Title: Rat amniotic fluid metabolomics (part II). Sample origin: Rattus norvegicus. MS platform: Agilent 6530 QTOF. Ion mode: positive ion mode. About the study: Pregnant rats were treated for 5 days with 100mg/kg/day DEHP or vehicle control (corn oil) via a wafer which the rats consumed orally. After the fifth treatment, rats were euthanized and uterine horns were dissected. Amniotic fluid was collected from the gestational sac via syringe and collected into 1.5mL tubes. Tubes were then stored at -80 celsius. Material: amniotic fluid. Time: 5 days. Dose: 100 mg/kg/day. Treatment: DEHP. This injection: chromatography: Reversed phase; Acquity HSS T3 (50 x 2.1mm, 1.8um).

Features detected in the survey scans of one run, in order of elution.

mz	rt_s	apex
421.272	1489	2.1e3
822.537	1489	2.0e3
902.505	1489	1.8e3
402.264	1489	1.8e3
862.512	1490	7.9e3
852.526	1490	4.6e3
808.555	1490	3.5e3
847.542	1490	2.8e3
548.024	1490	2.5e3
839.524	1490	2.2e3
771.563	1490	1.9e3
424.775	1490	3.8e3
805.063	1490	1.9e3
833.588	1491	5.9e3
808.076	1491	2.3e3
800.559	1491	1.9e3
424.777	1492	4.1e3
425.274	1492	2.9e3
936.506	1492	2.7e3
387.278	1492	1.8e3
133.970	1492	1.8e3
386.287	1492	7.2e3
734.606	1492	5.1e3
815.547	1492	2.7e3
756.586	1493	9.6e3
733.621	1493	7.6e3
792.562	1493	5.5e3
411.293	1493	2.1e3
415.759	1493	4.7e3
805.608	1493	3.9e3
806.589	1493	3.0e3
799.569	1493	2.5e3
661.480	1493	2.2e3
416.779	1494	9.6e3
855.638	1494	4.6e3
819.579	1494	4.5e3
587.464	1494	3.6e3
425.768	1494	3.2e3
817.069	1494	2.3e3
436.303	1494	2.2e3
